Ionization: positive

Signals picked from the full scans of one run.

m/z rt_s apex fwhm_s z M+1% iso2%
597.283 296 8.1e0 7 - - -
115.962 297 1.6e1 7 - - -
464.104 297 7.1e0 5 - - -
139.021 298 7.1e0 5 - - -
130.009 298 1.1e1 9 - - -
112.015 299 2.3e1 10 - - -
110.017 299 1.5e1 34 - - -
700.176 300 2.1e1 2 - - -
976.314 300 1.7e1 4 - - -
169.980 300 1.5e1 5 - - -
595.167 301 4.5e1 3 - - -
578.146 301 1.9e1 3 - - -
126.955 301 8.1e0 6 - - -
624.272 301 2.9e1 5 - - -
594.262 302 4.8e1 7 - - -
438.100 302 1.8e1 2 - - -
100.508 302 1.2e1 5 - - -
1330.271 302 8.1e0 3 - - -
772.219 303 1.8e1 4 - - -
569.821 303 1.4e1 3 - - -
655.166 303 3.7e1 5 - - -
701.178 303 2.3e1 2 - - -
145.930 303 1.5e1 4 - - -
139.982 303 1.2e1 3 - - -
159.965 304 1.4e1 12 - - -
589.174 305 2.6e1 3 - - -
509.123 306 3.9e1 4 - - -
112.018 306 2.1e1 8 - - -
115.966 306 1.8e1 10 - - -
130.006 306 1.6e1 6 - - -
141.960 307 4.8e1 26 - - -
139.960 307 8.0e0 6 - - -
594.258 307 3.9e1 4 - - -
145.937 307 1.3e1 5 - - -
763.163 308 6.9e0 5 - - -
552.257 308 3.2e1 5 - - -
595.156 308 2.9e1 6 - - -
117.936 308 1.5e1 4 - - -
145.051 308 7.1e0 4 - - -
787.199 309 3.4e1 3 - - -
111.513 309 7.1e0 5 - - -
186.960 309 4.3e1 9 - - -
182.973 309 1.9e1 3 - - -
102.012 309 1.6e1 7 - - -
794.133 309 1.1e1 3 - - -
143.963 309 1.1e1 6 - - -
147.045 309 7.1e0 4 - - -
393.208 310 3.0e1 4 - - -
241.893 310 1.0e1 3 - - -
639.193 310 5.1e1 4 1 48 -
607.151 311 1.8e1 4 - - -
297.216 312 2.5e1 4 - - -
110.020 312 1.9e1 5 - - -
115.961 312 1.6e1 5 - - -
169.979 313 1.9e1 13 - - -
357.128 313 1.4e1 3 - - -
114.974 313 1.3e1 6 - - -
102.017 313 1.1e1 4 - - -
143.037 313 1.1e1 4 - - -
100.508 314 1.4e1 7 - - -
126.953 314 9.1e0 4 - - -
156.971 314 9.1e0 6 - - -
111.522 315 1.0e1 3 - - -
111.982 315 1.4e1 3 - - -
115.966 316 1.6e1 7 - - -
307.090 316 6.1e0 3 - - -
105.035 316 3.1e1 3 - - -
159.964 316 1.2e1 8 - - -
112.014 317 1.9e1 8 - - -
130.012 317 1.4e1 4 - - -
182.974 317 1.2e1 5 - - -
772.210 317 9.1e0 3 - - -
113.962 317 5.1e1 4 - - -
1531.294 318 3.1e1 2 - - -
605.074 318 1.7e1 4 - - -
156.967 318 9.4e0 3 - - -
1009.195 319 2.9e1 2 - - -
633.080 319 2.8e1 4 - - -
525.119 319 2.8e1 2 - - -
129.050 319 6.1e0 4 - - -
158.002 320 2.7e1 8 - - -
112.957 320 1.6e1 7 - - -
111.523 320 7.1e0 6 - - -
117.963 320 6.2e0 4 - - -
521.247 322 1.4e1 3 - - -
191.141 322 1.6e1 4 - - -
130.005 322 1.6e1 4 - - -
141.960 324 3.5e1 5 - - -
520.230 324 3.4e1 10 - - -
102.015 324 1.3e1 6 - - -
112.961 324 1.5e1 5 - - -
139.986 325 1.4e1 8 - - -
801.210 326 7.1e0 4 - - -
171.995 326 1.7e1 6 - - -
159.967 327 1.5e1 6 - - -
149.022 327 1.1e1 3 - - -
142.960 327 7.1e0 3 - - -
143.958 327 1.2e1 3 - - -
141.959 328 3.8e1 3 - - -
491.116 329 2.4e1 3 - - -
159.964 329 1.2e1 2 - - -
113.016 329 6.1e0 4 - - -
156.964 329 1.0e1 5 - - -
143.044 329 7.1e0 5 - - -
236.943 330 7.0e0 5 - - -
186.959 330 4.9e1 21 - - -
116.975 331 7.1e0 5 - - -
771.204 331 2.3e1 5 - - -
331.082 332 5.1e1 4 - - -
169.979 332 1.7e1 9 - - -
754.258 332 5.0e1 3 - - -
112.017 332 2.3e1 13 - - -
154.999 332 1.3e1 5 - - -
159.970 333 1.6e1 4 - - -
100.505 333 1.4e1 3 - - -
435.238 334 6.2e0 5 - - -
165.984 334 6.1e0 4 - - -
801.215 335 3.2e1 4 - - -
130.011 335 9.1e0 4 - - -
126.960 335 8.1e0 3 - - -
112.965 336 1.4e1 5 - - -
117.936 337 1.1e1 5 - - -
158.002 337 3.0e1 11 - - -
102.015 337 1.5e1 8 - - -
236.945 337 1.1e1 5 - - -
154.993 338 1.5e1 5 - - -
100.508 339 1.5e1 7 - - -
660.202 339 3.4e1 4 - - -
110.019 339 2.3e1 11 - - -
600.307 339 1.3e1 3 - - -
114.974 340 1.2e1 6 - - -
100.015 340 6.1e0 4 - - -
139.986 341 1.3e1 10 - - -
186.959 341 5.0e1 11 - - -
567.176 342 4.5e1 4 - - -
130.008 342 1.7e1 9 - - -
115.967 342 1.9e1 29 - - -
169.978 343 1.7e1 5 - - -
111.517 343 9.1e0 5 - - -
742.185 344 1.3e1 4 - - -
110.016 344 2.0e1 5 - - -
771.212 346 5.2e1 4 - - -
159.964 346 1.0e1 7 - - -
111.521 347 1.2e1 9 - - -
158.005 347 3.0e1 13 - - -
111.984 347 2.6e1 15 - - -
117.933 348 1.2e1 5 - - -
100.506 348 1.3e1 4 - - -
581.129 350 8.1e0 5 - - -
580.143 351 1.7e1 4 - - -
241.887 351 1.3e1 3 - - -
156.969 351 1.2e1 5 - - -
113.016 351 8.1e0 10 - - -
171.995 352 1.5e1 6 - - -
154.991 352 1.7e1 7 - - -
165.021 353 1.5e1 3 - - -
114.973 353 1.3e1 6 - - -
117.941 353 1.1e1 5 - - -
141.960 353 4.8e1 20 - - -
143.040 354 1.0e1 3 - - -
100.506 355 1.6e1 3 - - -
121.030 355 2.3e1 3 - - -
169.981 356 1.8e1 5 - - -
236.940 356 1.1e1 5 - - -
143.960 356 1.0e1 4 - - -
131.972 356 8.1e0 6 - - -
139.041 356 3.7e1 5 - - -
112.964 356 1.3e1 4 - - -
1279.625 357 1.1e1 3 - - -
1716.385 357 9.1e0 4 - - -
1209.458 358 1.4e1 4 - - -
145.929 358 1.4e1 5 - - -
100.510 359 1.2e1 6 - - -
169.978 359 1.7e1 4 - - -
111.517 359 9.1e0 5 - - -
156.962 360 1.0e1 4 - - -
110.018 361 2.7e1 15 - - -
186.958 361 4.9e1 12 - - -
139.984 363 1.6e1 6 - - -
154.994 364 2.4e1 6 - - -
700.207 364 2.1e1 5 - - -
236.942 364 8.2e0 3 - - -
130.007 365 1.4e1 4 - - -
100.513 366 1.5e1 5 - - -
331.086 366 1.1e1 3 - - -
169.978 367 2.3e1 5 - - -
156.974 367 1.4e1 5 - - -
671.195 367 9.1e0 3 - - -
145.930 367 1.8e1 6 - - -
689.199 368 5.0e1 6 1 31 -
236.931 368 8.1e0 3 - - -
629.128 368 2.2e1 4 - - -
100.509 368 1.8e1 4 - - -
158.007 370 2.9e1 4 - - -
141.959 370 5.1e1 7 - - -
171.990 370 1.8e1 7 - - -
130.005 371 1.3e1 3 - - -
303.884 371 9.1e0 10 - - -
111.982 372 2.1e1 4 - - -
102.015 372 1.4e1 5 - - -
